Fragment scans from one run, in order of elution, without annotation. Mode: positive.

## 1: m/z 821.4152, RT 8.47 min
strong (>30%): 685.4378 686.4415
medium (5-30%): 687.4468

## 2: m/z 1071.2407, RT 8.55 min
strong (>30%): 507.0897 541.1185 542.1212 543.1163 615.1406 1003.2525 1004.2526 1005.2500 1006.2515
medium (5-30%): 433.0683 467.0976 468.0971 469.0956 508.0909 509.0896 544.1204 581.1124 582.1091 583.1110 616.1381 617.1376 689.1627 1007.2446 1008.2495
weak (<5%): 211.0004 434.0727 618.1420

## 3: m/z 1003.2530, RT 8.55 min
strong (>30%): 355.0607 356.0592 357.0574 1003.2527
medium (5-30%): 223.0458 281.0381 284.9981 286.9932 297.0694 299.0492 300.0530 341.0084 358.0603 359.0179 360.0205 361.0187 371.0906 372.0938 373.0881 429.0830 430.0837 431.0807 445.1140 446.1168 447.1136
weak (<5%): 149.0202 167.0325 224.0503 225.0259 225.0425 285.9973 301.0489 343.0045 374.0914 432.0833 504.1084

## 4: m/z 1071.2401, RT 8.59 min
strong (>30%): 507.0903 541.1187 542.1184 543.1186 615.1382 1003.2505 1004.2509 1005.2514 1006.2488
medium (5-30%): 433.0703 434.0691 467.0964 468.1021 469.0956 508.0925 509.0896 544.1177 581.1103 582.1166 616.1412 617.1424 618.1453 1007.2485 1008.2468
weak (<5%): 545.1121 583.1138 689.1609 1009.2535

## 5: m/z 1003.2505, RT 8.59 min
strong (>30%): 355.0609 356.0615 1003.2504
medium (5-30%): 223.0451 225.0260 239.0764 281.0369 284.9965 285.9984 297.0693 299.0495 300.0519 341.0076 357.0583 359.0184 360.0188 361.0188 371.0934 372.0926 373.0875 429.0837 430.0833 431.0832 445.1194 446.1156 447.1154
weak (<5%): 149.0197 167.0340 266.9833 301.0532 342.0085 343.0107 358.0629 374.0766 415.0307 432.0788

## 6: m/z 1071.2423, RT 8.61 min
strong (>30%): 507.0897 541.1198 542.1202 543.1163 1003.2507 1004.2516 1005.2526 1006.2512
medium (5-30%): 359.0456 433.0700 467.0951 468.0985 469.0954 508.0911 509.0887 544.1220 581.1122 582.1161 583.1115 615.1417 616.1415 617.1396 1007.2493 1008.2551
weak (<5%): 434.0736 435.0694 510.0948 618.1367 689.1564

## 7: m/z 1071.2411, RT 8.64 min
strong (>30%): 467.0987 507.0912 541.1183 542.1207 543.1166 615.1351 1003.2518 1004.2518 1005.2516 1006.2486
medium (5-30%): 433.0737 468.0976 469.0957 508.0903 509.0922 544.1138 581.1108 582.1141 616.1401 617.1358 689.1547 1007.2487
weak (<5%): 226.9319 359.0483 434.0741 435.0742 470.0923 510.0922 583.1157 618.1383 1008.2419 1067.2246

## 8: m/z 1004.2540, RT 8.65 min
strong (>30%): 1004.2522
medium (5-30%): 226.9336 284.9899 299.0494 301.0472 355.0584 356.0595 357.0586 358.0563 359.0173 360.0152 361.0174 371.0936 372.0929 373.0859 429.0817 430.0820 431.0828
weak (<5%): 149.0252 222.0708 223.0453 226.0241 240.0806 245.0648 287.9963 297.0710 300.0484 341.0065 363.0147 375.0742 415.0291 432.0641 446.1185 447.1118

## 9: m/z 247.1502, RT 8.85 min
strong (>30%): 124.0587
medium (5-30%): 83.0264 148.0611 165.0896
weak (<5%): 107.0311 125.0621

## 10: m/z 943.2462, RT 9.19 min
strong (>30%): 943.2438
medium (5-30%): 200.9316 226.9321 237.0602 238.0704 240.9498 243.9264 336.9163 355.0614 356.0589 357.0602 359.0201 429.0934 430.0806
weak (<5%): 225.0255 252.8618 361.0157 362.9135 372.0922 941.5054 941.5789

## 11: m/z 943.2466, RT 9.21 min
strong (>30%): 943.2435
medium (5-30%): 90.9433 158.9393 175.9323 200.9284 214.9492 226.9321 237.0625 240.9494 243.9234 355.0572 359.0207 388.8441 430.0829 941.5370
weak (<5%): 356.0625 378.9153

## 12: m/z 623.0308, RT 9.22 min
strong (>30%): 200.9334 477.9876 540.0017 558.0168 623.0314
medium (5-30%): 125.9647 158.9404 182.9449 184.8687 214.9496 226.9323 248.9616 289.9277 329.9461 331.9426 351.9503 373.9588 393.9604 395.9545 413.9672 415.9656 455.9806 457.9822 475.9924 478.9845 541.0027
weak (<5%): 107.9362 172.9591 282.0639 290.9129 353.9448 416.9687 435.9758 537.9982 559.0179 621.4224

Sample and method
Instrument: impact HD
Run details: run type: pooled QC
Dataset: Human Skin Microbiome Isolates
MassIVE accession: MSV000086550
